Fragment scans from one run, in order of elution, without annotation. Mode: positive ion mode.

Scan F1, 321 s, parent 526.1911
strong (>30%): 413.1075 526.1917
medium (5-30%): 231.0745 414.1107
weak (<5%): 133.0373 177.0275 290.1116 369.1175 412.1234

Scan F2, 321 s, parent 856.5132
strong (>30%): 184.0971 340.2601 525.3652 526.1916
medium (5-30%): 113.0711 201.1236 271.1404 288.1670 297.2541 323.2335 413.1074 517.2621 527.1946 568.3713

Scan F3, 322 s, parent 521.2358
strong (>30%): 209.0924 222.1241
medium (5-30%): 210.0959 268.1296
weak (<5%): 154.0614 166.0613 167.0816 223.1277 237.0873 250.1190 269.1330 486.1991

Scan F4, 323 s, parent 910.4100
strong (>30%): 570.1741 623.2748
medium (5-30%): 255.0432 470.1581 495.2637 523.2585 594.2722 595.2793 622.2665 624.2780 810.3950 910.4102
weak (<5%): 412.1906 571.1776

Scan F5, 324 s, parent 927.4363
strong (>30%): 570.1743 623.2750 910.4105
medium (5-30%): 470.1583 523.2589 571.1765 594.2726 595.2805 622.2664 624.2780 810.3950 892.4009 911.4158
weak (<5%): 792.3810

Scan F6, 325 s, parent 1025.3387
strong (>30%): 180.0771 206.0927 208.0721 225.0874 234.0878 253.0823 256.1085 284.1034 310.1193
medium (5-30%): 207.0767 387.1415 414.1408 432.1520 463.1734

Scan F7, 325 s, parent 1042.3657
strong (>30%): 180.0771 206.0928 208.0721 225.0874 234.0878 253.0824 256.1085 284.1035 310.1192 387.1420 432.1522
medium (5-30%): 359.1358 414.1415 463.1731

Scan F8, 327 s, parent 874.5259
strong (>30%): 184.0972
medium (5-30%): 166.0866 201.1237 289.1511 341.2443 517.2623 569.3554
weak (<5%): 131.0816 183.1131 185.1006 229.1188 342.1668 358.2705 551.3454

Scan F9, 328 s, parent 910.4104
strong (>30%): 570.1743 623.2750
medium (5-30%): 255.0430 470.1580 478.2366 495.2635 523.2585 571.1769 594.2722 595.2795 622.2669 624.2780 810.3948 910.4103

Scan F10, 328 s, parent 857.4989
strong (>30%): 184.0972
medium (5-30%): 166.0866 185.1005 201.1236 271.1408 289.1512 341.2442 517.2625 569.3556
weak (<5%): 131.0817 183.1129 211.1081 229.1187 342.1667

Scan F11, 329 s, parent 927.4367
strong (>30%): 623.2750
medium (5-30%): 470.1583 523.2585 570.1746 594.2720 595.2799 622.2670 624.2783 810.3945 892.4030 910.4109 911.4129
weak (<5%): 571.1765 811.3975

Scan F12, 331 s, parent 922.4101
strong (>30%): 570.1742 635.2749
medium (5-30%): 255.0431 407.1632 424.1898 470.1579 535.2584 606.2722 607.2796 634.2669 636.2779 822.3949 922.4106
weak (<5%): 408.1949

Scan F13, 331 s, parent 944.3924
strong (>30%): 944.3927
medium (5-30%): 104.9324 629.2635 844.3777 926.3868
weak (<5%): 111.0804 295.0363 321.0150 331.2366 657.2582 674.2590 687.1937 845.3818 898.3895

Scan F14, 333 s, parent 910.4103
strong (>30%): 570.1742 623.2748
medium (5-30%): 255.0431 470.1580 495.2631 523.2581 571.1760 594.2726 595.2797 622.2666 624.2783 810.3945 892.3985 910.4105

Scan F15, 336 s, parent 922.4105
strong (>30%): 570.1746 635.2748
medium (5-30%): 255.0426 407.1635 424.1901 453.1298 470.1575 535.2580 606.2735 607.2793 634.2678 636.2767 822.3915 922.4116

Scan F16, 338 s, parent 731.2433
strong (>30%): 194.0927
medium (5-30%): 169.0611 181.0611 209.0561 222.0877 402.1414
weak (<5%): 128.0345 184.0973 195.0964 223.0911 256.1087 302.1136 384.1305 403.1446

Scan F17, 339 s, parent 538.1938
strong (>30%): 195.0768 270.1242
medium (5-30%): 169.0611 170.0451 196.0802 271.1277 316.1298
weak (<5%): 120.0809 128.0344 223.0718 298.1190 317.1333

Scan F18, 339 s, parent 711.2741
strong (>30%): 208.1084
medium (5-30%): 181.0611 416.1572
weak (<5%): 155.0455 209.0559 209.1124 222.1241 236.1034 268.1296 398.1468 417.1607

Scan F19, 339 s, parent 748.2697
strong (>30%): 194.0927
medium (5-30%): 169.0611 181.0610 209.0560 222.0877 402.1415
weak (<5%): 128.0344 195.0962 223.0912 256.1084 302.1139 384.1309 403.1445

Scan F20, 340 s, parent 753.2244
strong (>30%): 424.1237 606.1569 753.2253
medium (5-30%): 398.1080 452.1187 545.1765 562.1669 607.1599
weak (<5%): 216.0748 354.1178 425.1266 529.1448 546.1799 563.1703

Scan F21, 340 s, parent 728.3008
strong (>30%): 208.1083
medium (5-30%): 181.0609 209.0558 209.1118 236.1032 416.1570
weak (<5%): 222.1239 268.1294 398.1465 417.1601 485.2150

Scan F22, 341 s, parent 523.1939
strong (>30%): 194.0928
medium (5-30%): 169.0611 222.0878 256.1085
weak (<5%): 113.0601 115.0755 123.0806 128.0345 195.0964 302.1133

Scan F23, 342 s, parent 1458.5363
strong (>30%): 194.0928 208.1085 222.0878 402.1416 416.1573
medium (5-30%): 181.0610 209.0561 236.1035 268.1297 444.1520
weak (<5%): 169.0610 302.1143 430.1359 523.1945

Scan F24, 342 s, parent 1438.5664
strong (>30%): 208.1084 416.1571
medium (5-30%): 181.0610 236.1033 268.1295 444.1519
weak (<5%): 209.0561 209.1119 222.1242 398.1464 417.1600 485.2154 503.2253

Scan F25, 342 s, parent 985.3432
strong (>30%): 180.0770 206.0928 208.0720 225.0874 234.0877 253.0823 302.1140 387.1419 432.1522
medium (5-30%): 207.0767 256.1083 370.1157 414.1417 415.1378

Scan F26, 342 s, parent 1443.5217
strong (>30%): 620.1725 733.2564
medium (5-30%): 181.0609 194.0927 208.1084 209.1121 222.0879 402.1415 416.1575 438.1398 734.2599
weak (<5%): 195.0964 209.0559 417.1609

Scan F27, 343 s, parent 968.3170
strong (>30%): 180.0771 206.0928 208.0721 225.0874 234.0878 253.0824 387.1419
medium (5-30%): 207.0766 235.0719 256.1085 302.1140 370.1155 414.1419 432.1521

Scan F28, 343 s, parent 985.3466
strong (>30%): 180.0771 206.0929 208.0721 225.0874 234.0878 253.0824 302.1140 387.1419 432.1522
medium (5-30%): 207.0769 235.0718 256.1085 370.1159 414.1414

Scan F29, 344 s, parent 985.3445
strong (>30%): 180.0771 206.0928 208.0721 225.0874 234.0878 253.0824 302.1142 387.1420 432.1525
medium (5-30%): 155.0453 207.0769 256.1083 370.1160 414.1422

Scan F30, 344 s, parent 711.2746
strong (>30%): 208.1084
medium (5-30%): 181.0610 416.1571
weak (<5%): 155.0453 209.0559 209.1120 222.1240 236.1033 268.1295 398.1466 417.1603

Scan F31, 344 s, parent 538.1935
strong (>30%): 195.0767 270.1242
medium (5-30%): 123.0807 169.0612 170.0452 223.0716 271.1281 316.1299
weak (<5%): 101.0598 109.0649 113.0598 115.0755 196.0799 317.1327

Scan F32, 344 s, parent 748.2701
strong (>30%): 194.0927
medium (5-30%): 169.0611 181.0611 195.0963 209.0560 222.0877 402.1415
weak (<5%): 128.0344 223.0915 256.1084 302.1139 384.1310 403.1450

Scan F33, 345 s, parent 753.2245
strong (>30%): 424.1237 606.1566 753.2253
medium (5-30%): 398.1080 425.1271 545.1760 562.1661 607.1595
weak (<5%): 216.0747 354.1179 452.1182 529.1476 546.1779 563.1695

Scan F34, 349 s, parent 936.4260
strong (>30%): 649.2907
medium (5-30%): 357.0539 382.0862 421.1794 438.2057 470.1580 549.2744 570.1743 620.2881 621.2955 648.2829 650.2937 836.4097 936.4279

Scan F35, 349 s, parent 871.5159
strong (>30%): 184.0972
medium (5-30%): 166.0867 201.1238 271.1406 355.2599 517.2622
weak (<5%): 131.0817 183.1131 185.1008 211.1077 229.1187 289.1514 342.1670 583.3705

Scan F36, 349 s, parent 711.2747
strong (>30%): 208.1085
medium (5-30%): 181.0611 416.1572
weak (<5%): 123.0807 155.0455 190.0980 209.0559 209.1124 222.1242 236.1035 268.1297 398.1455

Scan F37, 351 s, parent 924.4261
strong (>30%): 570.1743 637.2903
medium (5-30%): 255.0429 350.0806 470.1580 534.1523 537.2744 571.1780 608.2872 609.2950 636.2813 638.2936 824.4089 924.4257

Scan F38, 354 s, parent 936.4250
strong (>30%): 649.2903
medium (5-30%): 255.0425 421.1785 438.2054 470.1580 549.2744 570.1745 571.1772 620.2880 621.2949 648.2835 650.2938 836.4102 936.4253

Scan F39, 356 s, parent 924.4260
strong (>30%): 637.2906
medium (5-30%): 255.0429 470.1579 537.2737 570.1741 608.2877 609.2953 636.2819 638.2946 824.4099 924.4247
weak (<5%): 342.0631 492.2529 509.2785

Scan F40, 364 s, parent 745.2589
strong (>30%): 194.0927
medium (5-30%): 169.0611 181.0610 195.0962 209.0560 222.0877 270.1241 316.1297 402.1414
weak (<5%): 128.0343 317.1329 384.1309 403.1448

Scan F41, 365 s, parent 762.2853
strong (>30%): 194.0927 402.1416
medium (5-30%): 169.0611 181.0610 209.0560 222.0877 270.1241 316.1298
weak (<5%): 128.0345 195.0963 223.0910 317.1333 384.1311 403.1450

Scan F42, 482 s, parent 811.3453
strong (>30%): 399.0520 445.0574
medium (5-30%): 400.0550 427.0469 446.0603 811.3463
weak (<5%): 123.0805 145.0972 367.2956 401.0676 428.0505 440.0793 551.5039 666.2721

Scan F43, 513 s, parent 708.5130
strong (>30%): 495.2670 551.3294 607.3925
medium (5-30%): 439.2039 496.2701 552.3333 608.3959 663.4559
weak (<5%): 123.0806 313.7455 313.7595 313.7747 551.2861 664.4569

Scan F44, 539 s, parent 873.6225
strong (>30%): 441.2985 455.3140
medium (5-30%): 442.3018 456.3167
weak (<5%): 178.9909 315.1570 350.0543 433.8000 482.3216 482.3926 488.6850 496.3401 572.1947 866.8895

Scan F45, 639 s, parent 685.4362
strong (>30%): 685.4376
medium (5-30%): 123.0418 137.0578 181.0841 209.0789 617.5170
weak (<5%): 147.9784 193.0841 223.0946 251.1256 253.1054 253.1415 468.3010 497.2938

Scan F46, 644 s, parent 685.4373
strong (>30%): 685.4370
medium (5-30%): 123.0419 164.0087 226.9519 538.4918 545.4543 617.5126
weak (<5%): 120.9663 137.0576 158.9643 267.1201 523.4724 537.4894 618.5187

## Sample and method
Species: Streptomyces sp.
Instrument: Q Exactive
Preparation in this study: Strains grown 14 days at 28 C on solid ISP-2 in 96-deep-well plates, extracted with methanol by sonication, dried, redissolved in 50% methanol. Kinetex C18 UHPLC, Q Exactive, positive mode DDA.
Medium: ISP-2 agar
Time: 14 days
Material: culture extract
Extract: methanol
Method: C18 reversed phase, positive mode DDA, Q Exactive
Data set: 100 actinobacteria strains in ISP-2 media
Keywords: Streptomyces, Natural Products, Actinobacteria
